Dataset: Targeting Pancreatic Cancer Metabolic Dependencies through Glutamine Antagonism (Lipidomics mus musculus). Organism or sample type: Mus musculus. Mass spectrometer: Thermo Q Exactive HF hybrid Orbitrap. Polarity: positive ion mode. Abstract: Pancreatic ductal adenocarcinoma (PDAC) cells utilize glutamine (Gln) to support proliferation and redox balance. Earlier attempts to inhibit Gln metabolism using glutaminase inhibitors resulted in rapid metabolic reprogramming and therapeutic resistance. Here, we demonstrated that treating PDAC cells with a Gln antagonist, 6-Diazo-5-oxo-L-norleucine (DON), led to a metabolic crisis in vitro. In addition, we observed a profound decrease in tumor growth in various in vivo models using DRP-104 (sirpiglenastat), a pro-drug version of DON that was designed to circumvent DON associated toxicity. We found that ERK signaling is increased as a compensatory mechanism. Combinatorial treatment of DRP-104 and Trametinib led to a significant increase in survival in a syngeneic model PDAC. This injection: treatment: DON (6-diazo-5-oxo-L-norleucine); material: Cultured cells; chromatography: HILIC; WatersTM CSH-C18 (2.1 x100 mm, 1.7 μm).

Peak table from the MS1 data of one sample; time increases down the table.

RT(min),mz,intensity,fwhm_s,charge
16.12,828.6841,3.5e4,7,-
16.12,591.5325,3.1e4,11,-
16.12,569.5502,2.5e4,9,-
16.12,431.1785,1.7e4,61,-
16.14,829.7153,1.0e5,6,1
16.14,766.6552,7.3e4,5,-
16.14,719.5159,3.7e4,12,1
16.14,851.6981,2.8e4,5,-
16.16,1558.4465,8.4e4,4,1
16.16,1517.4201,8.3e4,4,1
16.16,1516.4193,5.4e4,5,-
16.16,777.5689,5.1e4,13,1
16.16,736.5425,3.4e4,18,1
16.16,590.4263,1.3e4,94,-
16.18,804.6838,1.7e5,6,1
16.18,856.7150,5.5e4,8,1
16.20,633.5816,8.0e4,6,1
16.20,655.5632,7.5e4,9,1
16.20,650.6090,6.1e4,11,1
16.20,578.6595,4.2e4,9,1
16.20,691.6343,4.1e4,6,1
16.20,676.6239,2.8e4,5,1
16.20,681.5789,2.7e4,5,-
16.20,852.6812,2.7e4,6,-
16.20,677.5828,2.6e4,13,1
16.20,659.5972,2.2e4,9,-
16.20,545.4564,1.9e4,13,-
16.20,717.6508,1.7e4,9,-
16.22,836.6945,1.4e5,5,1
16.22,814.7130,1.2e5,5,1
16.22,669.5280,3.6e4,26,1
16.22,680.6188,1.8e4,8,-
16.25,664.5726,9.6e4,29,1
16.25,595.5660,6.7e4,9,1
16.25,617.5480,5.4e4,11,1
16.25,654.6031,4.1e4,8,-
16.25,577.5551,2.8e4,13,-
16.25,659.5582,2.6e4,6,-
16.25,737.7458,2.4e4,20,-
16.25,612.5926,2.2e4,14,-
16.25,621.5814,1.8e4,8,-
16.25,653.6194,1.6e4,8,-
16.27,786.6377,4.9e4,5,-
16.27,656.5828,3.6e4,18,-
16.29,473.2643,8.4e4,365,-
16.29,1278.3319,5.6e4,6,1
16.29,1319.3586,4.8e4,5,1
16.29,638.6083,2.0e4,15,1
16.29,643.5633,1.6e4,8,-
16.29,708.6139,1.4e4,10,-
16.31,676.6598,4.2e4,6,1
16.31,898.7259,3.4e4,6,1
16.31,662.6446,3.3e4,5,1
16.31,720.6976,3.1e4,4,-
16.31,684.6265,3.1e4,5,1
16.31,405.2998,1.5e4,75,-
16.33,835.6001,1.1e5,5,1
16.33,854.6856,3.2e4,5,-
16.35,872.7103,8.3e4,6,1
16.35,788.6532,4.4e4,5,1
16.35,1631.4654,4.4e4,5,1
16.35,1390.9747,3.6e4,5,1
16.35,853.6809,3.2e4,5,-
16.35,1395.9294,2.4e4,5,1
16.35,383.3306,1.7e4,6,-
16.37,636.6293,1.5e5,5,-
16.37,694.6823,1.4e5,5,-
16.37,658.6111,1.3e5,5,-
16.37,618.6186,7.7e4,5,-
16.37,1592.4394,7.3e4,5,1
16.37,763.6350,5.2e4,13,1
16.37,722.6086,3.6e4,10,1
16.39,865.7132,5.3e4,5,-
16.39,1416.9905,2.6e4,5,1
16.39,1421.9460,1.4e4,5,-
16.42,537.8790,5.1e4,5,-
16.42,597.9368,2.5e4,9,-
16.42,555.8894,2.2e4,5,-
16.42,796.5759,2.1e4,67,-
16.42,593.9422,1.6e4,37,-
16.44,1443.0065,1.5e4,5,-
16.46,607.5665,1.1e5,9,1
16.46,694.6348,9.0e4,6,1
16.46,367.3205,5.1e4,9,1
16.46,683.6297,4.4e4,16,-
16.46,735.6614,2.2e4,6,-
16.48,605.5483,1.4e5,5,1
16.48,647.5588,1.3e5,10,1
16.48,668.6193,1.3e5,8,1
16.48,565.5556,7.4e4,5,1
16.48,673.5743,6.3e4,6,1
16.48,641.6191,3.8e4,5,-
16.48,709.6454,2.3e4,8,1
16.48,716.5409,1.6e4,5,-
16.50,591.5710,1.5e5,8,1
16.50,667.6348,1.2e5,8,1
16.50,862.7104,1.1e5,5,-
16.50,840.7287,8.8e4,4,-
16.50,781.4598,1.4e4,12,-
16.52,626.6085,1.5e5,8,1
16.52,635.5976,1.2e5,9,1
16.52,657.5792,1.0e5,8,1
16.52,652.6243,8.7e4,8,1
16.52,693.6503,5.3e4,9,1
16.52,1393.3779,4.8e4,9,1
16.52,1352.3516,4.4e4,5,1
16.52,617.5868,3.7e4,9,-
16.52,661.6133,1.9e4,5,-
16.52,678.6398,1.9e4,9,-
16.52,683.5947,1.8e4,10,-
16.52,647.5383,1.2e4,5,-
16.55,676.6604,9.4e4,5,1
16.55,698.6423,7.6e4,5,1
16.55,734.7134,7.1e4,5,1
16.55,1707.4844,6.3e4,5,-
16.55,1667.4569,5.7e4,5,1
16.55,638.6443,5.0e4,5,-
16.55,600.5927,4.5e4,5,-
16.55,658.6497,2.9e4,5,1
16.57,684.6141,3.8e4,18,-
16.57,725.6403,2.0e4,16,1
16.59,622.6135,9.5e4,5,1
16.59,634.6505,4.5e4,7,1
16.59,596.5979,4.2e4,14,1
16.59,842.5796,2.7e4,16,-
16.59,710.6295,2.0e4,14,-
16.59,732.6172,1.7e4,7,-
16.59,751.6559,1.3e4,12,-
16.61,757.6488,1.6e5,9,1
16.61,699.5958,1.4e5,12,1
16.61,737.7493,8.0e4,5,-
16.61,692.7028,5.8e4,7,-
16.61,786.7004,3.6e4,12,1
16.61,721.5776,3.1e4,8,-
16.61,858.7313,3.0e4,8,-
16.61,1392.9908,2.7e4,5,1
16.63,1419.0058,9.2e4,7,1
16.63,1423.9612,5.4e4,5,1
16.63,575.5033,3.4e4,7,-
16.63,1401.9797,3.3e4,5,1
16.63,1445.9441,2.9e4,5,1
16.63,800.7159,2.7e4,14,1
16.63,1467.9245,1.6e4,5,-
16.63,1398.9488,1.5e4,5,-
16.65,1445.0223,5.4e4,7,1
16.65,832.7159,4.2e4,5,1
16.65,1449.9770,3.5e4,7,1
16.65,1427.9949,2.1e4,5,1
16.65,777.6718,1.4e4,13,-
16.68,736.6447,2.5e4,13,1
16.70,707.4623,2.2e4,13,-
16.70,623.5974,1.8e4,8,-
16.72,1468.3974,5.5e4,7,1
16.72,1740.4772,5.3e4,5,-
16.72,1782.5029,5.0e4,5,1
16.72,1780.5037,4.2e4,5,-
16.72,1467.3964,3.7e4,8,-
16.72,1471.0374,1.8e4,5,-
16.72,645.5796,1.8e4,8,-
16.72,736.7296,1.6e4,9,-
16.72,803.6865,1.5e4,18,-
16.72,700.6580,1.3e4,8,-
16.74,896.7494,1.1e5,5,-
16.74,1426.3701,4.3e4,7,1
16.76,762.6608,2.5e4,17,1
16.76,838.6928,1.2e4,5,-
16.78,900.7419,3.7e4,5,-
16.78,696.6866,1.6e4,14,-
16.85,383.3306,8.3e4,5,-
16.87,995.3313,1.5e5,6,1
16.87,994.3304,1.5e5,6,-
16.87,1035.3571,9.3e4,6,1
16.87,1857.5223,3.7e4,5,-
16.89,779.5311,1.1e5,12,1
16.89,1447.0376,8.5e4,6,1
16.89,1451.9926,5.2e4,6,1
16.89,1421.0221,4.2e4,6,1
16.89,722.6661,4.1e4,6,1
16.89,1430.0111,3.1e4,6,1
16.89,1473.9757,2.9e4,6,1
16.89,1425.9775,2.6e4,5,1
16.89,743.4600,2.0e4,9,1
16.89,1403.9950,2.0e4,5,1
16.89,603.5350,1.9e4,6,-
16.89,727.6210,1.8e4,6,-
16.89,1495.9558,1.6e4,5,1
16.89,701.6051,1.3e4,6,-
16.89,577.5193,1.3e4,5,-
16.91,1542.4162,5.3e4,6,1
16.91,1541.4159,2.9e4,6,-
16.91,696.6503,2.8e4,8,1
16.91,788.6764,2.6e4,12,1
16.91,369.3514,2.1e4,8,-
16.91,356.2909,1.8e4,62,-
16.91,829.7033,1.5e4,13,1
16.91,724.6447,1.4e4,10,-
16.91,750.6607,1.3e4,10,-
16.91,928.6729,1.2e4,69,-
16.93,637.6132,1.4e5,8,1
16.93,659.5952,8.7e4,8,1
16.93,611.5975,8.4e4,4,-
16.93,695.6660,5.3e4,8,1
16.93,663.6288,5.3e4,6,1
16.93,654.6399,5.2e4,9,1
16.93,633.5796,5.1e4,5,1
16.93,685.6105,4.8e4,8,1
16.93,680.6553,4.6e4,8,1
16.93,619.6024,4.5e4,8,1
16.93,1500.3893,4.0e4,6,1
16.93,721.6822,3.5e4,6,-
16.93,395.3514,3.3e4,9,-
16.93,1473.0531,2.9e4,5,1
16.93,593.5867,2.3e4,5,-
16.93,814.6922,2.0e4,13,1
16.93,670.6349,1.9e4,5,-
16.93,645.6179,1.8e4,6,-
16.93,1479.0111,1.4e4,5,-
16.96,882.7339,8.6e4,5,1
16.96,855.7190,1.2e4,10,-
16.98,735.4937,3.9e4,14,1
16.98,737.6151,2.3e4,84,-
17.00,712.6454,5.3e4,7,1
17.00,753.6718,3.3e4,7,1
17.00,743.6165,2.1e4,7,-
17.00,628.6243,1.7e4,5,-
17.02,738.6610,9.2e4,8,1
17.02,779.6871,5.7e4,8,1
17.02,953.7740,5.5e4,5,-
17.02,952.7747,4.2e4,5,-
17.02,1929.5415,3.4e4,5,-
17.02,741.5679,2.2e4,61,-
17.02,793.5466,1.6e4,12,1
17.02,869.6176,1.4e4,93,-
17.04,764.6761,1.1e5,13,1
17.04,805.7029,7.6e4,13,1
17.04,678.6763,7.3e4,5,1
17.04,736.7294,5.8e4,5,-
17.04,700.6580,4.6e4,5,-
17.04,769.6315,2.2e4,13,1
17.06,624.6288,2.9e4,12,-
17.11,1068.3491,7.3e4,5,1
17.11,1110.3758,5.1e4,5,1
17.11,1109.3755,4.3e4,5,-
17.11,1574.4077,2.4e4,6,1
17.11,1615.4340,2.0e4,6,1
17.11,795.6472,1.7e4,16,-
17.13,736.6123,4.8e4,81,-
17.15,790.6919,1.1e5,14,1
17.15,991.2824,8.6e4,4,-
17.15,597.9362,8.4e4,5,-
17.15,831.7187,7.3e4,14,1
17.15,533.8843,5.7e4,5,-
17.15,1272.4124,5.3e4,5,1
17.15,555.8894,5.0e4,9,-
17.15,593.9420,4.2e4,5,-
17.15,1449.0521,3.4e4,5,1
17.15,840.7075,3.3e4,12,1
17.15,1475.0681,2.9e4,5,1
17.15,367.3355,2.3e4,4,-
17.15,1480.0224,2.2e4,5,-
17.15,881.7343,1.9e4,12,-
17.15,415.0363,1.7e4,8,-
17.15,1454.0078,1.6e4,5,-
17.15,365.1051,1.4e4,76,-
17.15,1432.0256,1.4e4,5,-
17.15,360.3621,1.2e4,88,-
17.15,556.4418,1.2e4,34,-
17.17,866.7229,6.9e4,7,1
17.17,907.7498,4.8e4,8,1
17.17,738.7450,1.7e4,7,-
17.17,871.6783,1.6e4,5,-
17.17,780.6634,1.5e4,58,-
17.17,742.5702,1.3e4,63,-
17.20,892.7400,5.8e4,12,1
17.20,933.7654,4.0e4,8,1
17.20,680.6909,2.2e4,6,-
17.20,726.6607,1.4e4,12,-
17.20,897.6974,1.2e4,12,-
17.22,752.6763,3.1e4,8,1
17.22,724.7180,2.1e4,8,1
17.24,778.6907,4.2e4,14,-
17.24,1690.4541,2.4e4,6,1
17.24,1648.4275,1.8e4,6,1
17.24,918.7536,1.7e4,12,1
17.24,794.7596,1.5e4,6,1
17.24,959.7819,1.3e4,11,1
17.26,816.7075,8.7e4,14,1
17.26,857.7342,6.4e4,14,1
17.26,755.6522,2.4e4,8,-
17.26,821.6626,1.5e4,13,-
17.26,1689.4536,1.3e4,6,-
17.28,750.6971,5.9e4,8,1
17.28,1026.7934,5.6e4,5,2
17.28,791.7236,1.6e4,6,1
17.33,842.7229,9.6e4,11,1
17.33,868.7384,8.1e4,18,1
17.33,883.7497,6.1e4,9,1
17.33,909.7654,4.4e4,18,-
17.33,698.6657,2.3e4,6,-
17.33,843.5823,1.9e4,68,-
17.33,944.7696,1.6e4,9,-
17.33,847.6783,1.5e4,9,1
17.33,388.3418,1.3e4,107,-
17.33,413.1076,1.2e4,50,-
17.33,824.7126,1.2e4,9,-
17.35,921.7438,1.6e5,6,1
17.35,880.7173,1.5e5,6,1
17.35,1346.4315,9.0e4,6,1
17.35,1350.4293,6.0e4,6,-
17.35,804.7073,3.8e4,15,-
17.35,665.6443,3.5e4,7,-
17.35,911.6645,3.5e4,76,1
17.35,724.6813,3.1e4,5,-
17.35,687.6259,2.8e4,5,-
17.35,682.6700,1.8e4,6,-
17.35,372.0999,1.8e4,41,-
17.35,723.6969,1.8e4,7,-
17.35,838.6250,1.4e4,70,-
17.35,873.6937,1.2e4,8,-
17.37,738.7334,1.5e4,6,-
17.37,911.7698,1.2e4,9,-
17.40,740.6764,1.3e5,6,1
17.40,781.7026,9.2e4,6,-
17.40,771.6469,5.9e4,7,-
17.40,836.7697,4.9e4,7,-
17.40,1724.4447,3.2e4,11,1
17.40,851.7893,2.3e4,5,-
17.40,1764.4717,2.2e4,12,1
17.40,521.4559,1.5e4,7,-
17.40,1768.4684,1.5e4,7,-
17.42,797.6626,9.1e4,9,1
17.42,862.7853,5.1e4,9,1
17.42,876.8013,4.1e4,15,1
17.42,1763.4712,1.2e4,5,-
17.44,820.7292,8.1e4,12,-
17.44,823.6782,7.1e4,12,1
17.44,888.8010,4.4e4,12,-
17.44,369.3512,1.6e4,12,-
17.46,830.7229,2.5e4,14,-
17.46,800.7132,1.2e4,11,-
17.48,856.7386,2.1e4,10,-
17.48,882.7538,1.3e4,11,-
17.50,1102.3103,8.5e4,4,-
17.50,783.6143,5.7e4,67,1
17.50,910.6620,5.5e4,60,-
17.50,889.8042,3.6e4,12,-
17.50,910.7683,3.3e4,18,-
17.50,854.7798,2.6e4,7,-
17.50,369.4280,1.4e4,46,-
17.50,521.1178,1.3e4,14,-
17.50,590.4262,1.3e4,16,-
17.53,935.7806,1.6e5,7,1
17.53,961.7963,1.5e5,7,1
17.53,1420.4490,1.4e5,6,1
17.53,778.6590,1.2e5,60,1
17.53,899.7092,4.5e4,7,-
17.53,925.7247,4.2e4,6,1
17.53,880.7960,2.3e4,7,1
17.53,1838.4904,1.7e4,6,1
17.53,512.4157,1.4e4,90,-
17.53,1000.7120,1.3e4,29,-
17.53,522.2037,1.2e4,17,-
17.53,359.2399,1.2e4,16,-
17.53,1796.4636,1.2e4,6,1
17.56,765.7077,2.5e4,6,-
17.56,724.6814,2.4e4,7,-
17.56,708.7231,1.8e4,6,-
17.58,780.7073,1.0e5,9,1
17.58,946.7851,5.3e4,9,1
17.58,987.8123,4.1e4,7,-
17.58,754.6917,4.1e4,10,1
17.58,752.7487,2.5e4,6,-
17.58,785.6629,1.3e4,5,-
17.60,806.7229,1.6e5,12,-
17.60,849.6939,4.2e4,15,-
17.60,914.8167,2.7e4,15,1
17.60,811.6785,2.1e4,10,1
17.63,1138.3210,8.2e4,5,2
17.63,1139.8202,6.7e4,5,2
17.63,928.8323,2.1e4,22,1
17.63,837.6939,2.0e4,13,-
17.65,750.6970,4.0e4,13,1
17.65,875.7086,3.6e4,12,1
17.65,791.7235,3.1e4,10,1
17.65,700.6269,2.4e4,5,-
17.65,741.6537,2.3e4,5,-
17.67,911.7808,1.4e5,12,1
17.67,937.7963,1.3e5,9,1
17.67,832.7386,1.2e5,11,-
17.67,852.7433,9.6e4,7,1
17.67,826.7280,7.1e4,4,1
17.67,893.7700,6.5e4,7,1
17.67,858.7540,6.1e4,15,-
17.67,867.7549,4.2e4,5,-
17.67,901.7247,3.1e4,9,1
17.67,817.7393,2.2e4,14,1
17.67,940.8319,1.8e4,8,-
17.67,1914.5102,1.7e4,7,1
17.67,1871.4815,1.7e4,6,1
17.67,605.4558,1.3e4,104,-
